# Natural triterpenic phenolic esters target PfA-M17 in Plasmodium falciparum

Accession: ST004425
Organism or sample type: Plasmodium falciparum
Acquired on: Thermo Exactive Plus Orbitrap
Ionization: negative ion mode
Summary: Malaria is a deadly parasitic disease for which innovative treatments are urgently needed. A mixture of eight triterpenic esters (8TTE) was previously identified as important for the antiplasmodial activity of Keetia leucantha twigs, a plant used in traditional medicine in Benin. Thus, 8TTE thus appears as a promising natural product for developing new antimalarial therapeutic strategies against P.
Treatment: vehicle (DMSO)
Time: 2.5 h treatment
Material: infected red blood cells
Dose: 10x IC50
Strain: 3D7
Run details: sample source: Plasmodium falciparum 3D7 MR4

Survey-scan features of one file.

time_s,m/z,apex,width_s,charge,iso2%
1272,311.222,4.5e5,5,-,-
1272,430.280,1.7e6,5,1,-
1272,443.384,1.1e6,6,1,-
1272,428.337,4.8e5,5,1,-
1272,414.313,4.5e5,7,-,-
1272,340.285,4.3e5,6,-,-
1273,376.262,2.6e6,5,1,-
1273,546.283,1.0e6,5,1,-
1273,433.307,8.6e5,6,1,-
1273,457.400,6.5e5,8,1,-
1273,483.272,5.0e5,5,-,-
1275,481.400,1.6e6,7,1,-
1275,443.304,1.4e6,6,1,29
1275,399.358,9.5e5,5,1,-
1275,795.516,6.0e5,27,1,-
1276,630.176,1.2e6,9,1,-
1276,297.243,8.8e5,6,1,-
1276,746.504,7.6e5,48,1,-
1276,833.516,7.4e5,11,1,-
1276,393.312,7.3e5,9,1,-
1276,863.563,5.5e5,11,1,-
1276,672.187,1.4e6,11,1,-
1276,771.516,1.2e6,35,1,-
1276,644.191,9.9e5,10,1,-
1276,790.124,7.8e5,14,1,-
1277,337.205,2.0e6,4,1,-
1277,773.532,8.4e5,50,1,-
1277,470.359,5.8e5,6,1,-
1277,570.282,9.6e5,5,-,-
1277,368.280,6.1e5,12,-,-
1277,543.273,5.1e5,5,1,-
1278,465.332,2.5e6,6,1,-
1278,571.287,2.8e6,5,1,6
1278,319.227,2.7e6,8,1,-
1278,399.286,1.6e6,6,1,-
1278,407.268,5.8e5,6,1,35
1280,597.303,4.6e6,5,1,6
1280,404.304,1.4e6,5,-,-
1280,428.348,1.3e6,5,1,-
1280,431.311,1.2e6,5,1,-
1280,307.194,6.0e5,5,-,-
1280,368.327,4.5e5,6,1,-
1280,406.301,4.3e5,5,1,-
1280,425.301,2.1e6,6,1,-
1281,271.227,5.0e5,5,-,-
1281,475.391,4.0e6,7,1,3
1281,384.254,8.5e5,5,1,-
1281,439.353,4.9e5,7,1,-
1282,407.327,2.5e6,6,1,-
1282,526.457,1.9e6,18,-,-
1282,474.395,1.1e6,6,-,-
1282,306.243,4.9e5,5,-,-
1282,373.262,6.4e5,6,1,-
1282,496.267,6.0e5,5,1,-
1282,519.398,5.7e5,7,1,-
1283,397.306,4.7e6,6,1,3
1283,423.322,2.9e6,6,1,-
1283,357.311,1.7e6,6,1,-
1283,432.383,1.4e6,7,1,-
1283,441.332,1.1e6,10,1,-
1283,412.318,8.4e5,5,1,-
1283,546.282,7.0e5,5,1,-
1284,272.222,3.0e6,5,1,-
1284,337.285,2.5e6,10,1,-
1284,417.332,8.1e5,6,1,-
1284,528.473,5.0e5,6,1,-
1284,495.343,1.2e6,5,1,-
1284,411.359,7.9e5,8,1,-
1285,769.676,1.9e6,5,1,11
1285,509.287,1.4e6,5,1,-
1285,401.337,9.3e5,6,1,-
1285,346.238,5.8e5,6,1,-
1285,345.281,5.7e5,11,1,-
1285,340.248,5.2e5,7,-,-
1286,342.264,5.0e5,6,-,-
1287,443.348,3.5e6,5,1,4
1287,582.447,2.7e6,6,1,6
1287,399.322,1.6e6,7,1,-
1287,639.566,1.2e6,4,1,-
1287,418.290,1.1e6,7,-,-
1287,353.280,1.1e6,7,1,16
1287,445.327,7.9e5,6,1,-
1287,695.502,5.6e5,5,1,-
1287,529.384,4.4e5,6,1,-
1287,297.254,4.4e5,6,-,-
1288,401.301,3.4e6,8,1,-
1288,374.290,2.3e6,5,1,-
1288,469.436,1.9e6,8,1,-
1288,473.322,8.0e5,6,1,-
1288,468.379,7.4e5,8,1,-
1288,381.231,7.0e5,5,1,-
1288,339.301,4.9e5,6,1,-
1289,481.364,6.9e5,11,1,-
1290,386.290,5.1e5,6,-,-
1290,271.227,4.9e5,5,-,-
1291,597.303,2.2e6,7,1,6
1291,459.335,7.7e5,4,1,27
1291,527.461,5.7e5,19,-,-
1291,442.364,4.5e5,6,-,-
1292,488.411,3.2e6,6,-,-
